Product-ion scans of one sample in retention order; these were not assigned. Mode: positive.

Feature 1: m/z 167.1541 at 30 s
{"mz": [84.960, 102.971, 120.981, 143.997, 167.154], "intensity": [999, 270, 150, 56, 781]}

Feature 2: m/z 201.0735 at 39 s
{"mz": [80.948, 84.960, 118.881, 128.143, 177.918, 187.022, 195.928, 201.073], "intensity": [259, 146, 999, 101, 109, 72, 152, 338]}

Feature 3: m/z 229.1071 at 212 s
{"mz": [79.055, 81.071, 83.050, 95.050, 97.065, 99.044, 111.044, 113.060, 123.117, 125.060, 153.055, 165.091, 211.096, 229.106], "intensity": [136, 236, 132, 107, 115, 111, 76, 281, 83, 867, 929, 100, 370, 999]}

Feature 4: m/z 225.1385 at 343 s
{"mz": [182.084, 183.091, 205.046, 225.138], "intensity": [108, 8, 5, 999]}

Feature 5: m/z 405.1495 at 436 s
{"mz": [157.101, 159.080, 185.096, 203.107, 267.174, 285.185, 387.216, 405.149], "intensity": [48, 69, 504, 999, 135, 41, 316, 164]}

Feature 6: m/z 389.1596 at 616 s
{"mz": [91.055, 171.014, 229.035, 247.045, 305.066, 323.076], "intensity": [126, 63, 122, 999, 105, 616]}

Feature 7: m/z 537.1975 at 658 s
{"mz": [91.055, 268.978, 283.030, 285.010, 286.989, 345.010, 359.062, 361.042, 519.362], "intensity": [70, 524, 61, 46, 138, 46, 999, 163, 214]}

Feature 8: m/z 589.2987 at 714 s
{"mz": [129.055, 142.939, 239.087, 314.240, 385.178, 453.165, 469.349, 509.344, 589.299], "intensity": [12, 21, 15, 18, 283, 45, 104, 30, 999]}

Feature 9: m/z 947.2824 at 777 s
{"mz": [91.058, 225.043, 243.087, 299.094, 300.096, 301.094, 302.094, 357.068, 359.027, 360.029, 361.026, 362.025, 363.026, 947.284], "intensity": [218, 57, 98, 48, 72, 116, 47, 81, 53, 62, 149, 118, 48, 999]}

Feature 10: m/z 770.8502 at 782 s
{"mz": [90.977, 158.964, 226.951, 294.939, 362.926, 430.914], "intensity": [417, 505, 999, 49, 179, 72]}

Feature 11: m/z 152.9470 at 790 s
{"mz": [88.005, 88.953, 89.002, 98.008, 100.015, 102.022, 102.948, 111.969, 115.964, 117.960, 129.979, 130.017, 135.970, 140.976], "intensity": [158, 257, 771, 388, 200, 174, 103, 999, 93, 394, 313, 281, 226, 120]}

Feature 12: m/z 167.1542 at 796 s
{"mz": [84.960, 102.971, 120.981, 143.997, 167.154], "intensity": [999, 261, 151, 63, 73]}

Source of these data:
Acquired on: Q Exactive
Sample: run type: blank; method: C18 reverse phase, Q Exactive
Study: DOM samples from Aruba 2019
MassIVE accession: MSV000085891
